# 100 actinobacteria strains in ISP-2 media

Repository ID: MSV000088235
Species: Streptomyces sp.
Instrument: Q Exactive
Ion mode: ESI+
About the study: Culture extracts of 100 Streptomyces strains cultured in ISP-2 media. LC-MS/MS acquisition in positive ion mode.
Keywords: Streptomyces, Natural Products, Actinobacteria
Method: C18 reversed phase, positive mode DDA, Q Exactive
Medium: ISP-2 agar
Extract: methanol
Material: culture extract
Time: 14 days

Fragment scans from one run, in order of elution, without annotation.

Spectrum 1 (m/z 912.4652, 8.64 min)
445.0576 (999),
867.4082 (993),
399.0519 (414),
868.4133 (300),
427.0469 (260),
446.0607 (137),
401.0666 (47),
400.0536 (39),
319.7750 (34),
539.0283 (34),
219.8466 (34),
571.6629 (34),
875.8779 (33),
652.0488 (31),
445.1481 (31),
199.1027 (31),
567.9866 (31),
374.4214 (29)

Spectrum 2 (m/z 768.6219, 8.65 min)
447.3587 (999),
259.2025 (345),
146.1177 (257),
448.3629 (206),
199.1810 (177),
227.1758 (143),
123.0805 (66),
537.3588 (64),
664.0246 (62),
636.8597 (59),
453.1283 (59),
101.0593 (56),
364.8839 (55)

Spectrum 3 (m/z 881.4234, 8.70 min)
459.0733 (999),
413.0676 (560),
881.4240 (275),
460.0756 (126),
441.0624 (104),
414.0712 (45),
415.0830 (38),
413.0950 (30),
314.3242 (28),
145.0971 (27),
314.3401 (24),
314.3086 (23),
314.2939 (22)

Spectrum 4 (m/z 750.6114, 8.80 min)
231.1708 (999),
475.3906 (825),
447.3954 (255),
213.1602 (171),
185.1652 (146),
227.1759 (134),
476.3937 (132),
492.4166 (118),
199.1808 (112),
493.3972 (81),
132.1022 (60),
245.1866 (56),
186.1493 (55),
413.2763 (53),
448.3988 (47),
546.4643 (44),
232.1746 (40),
592.4705 (40)

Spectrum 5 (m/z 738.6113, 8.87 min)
245.1866 (999),
449.3748 (546),
199.1809 (228),
227.1759 (197),
421.3795 (154),
246.1898 (152),
476.3943 (115),
467.3837 (97),
132.1021 (86),
475.3904 (69),
200.1653 (65),
450.3781 (65),
580.4709 (59),
448.3982 (48),
477.3958 (40),
466.4006 (36),
228.1793 (34),
200.1843 (34)

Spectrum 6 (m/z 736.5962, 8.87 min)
245.1865 (999),
475.3905 (583),
227.1758 (256),
199.1810 (212),
447.3948 (211),
476.3946 (114),
132.1023 (103),
492.4174 (80),
200.1647 (60),
493.4013 (52),
246.1895 (45),
448.3983 (35),
427.2934 (29),
691.5723 (25),
560.4797 (24),
606.4858 (23),
588.4752 (22),
314.3118 (21)

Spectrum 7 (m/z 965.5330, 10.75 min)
286.9909 (999),
897.5455 (884),
898.5497 (230),
308.9729 (119),
226.9518 (73),
305.0018 (50),
762.5052 (47),
287.9940 (24),
328.0180 (24),
240.9672 (20),
437.2064 (20)
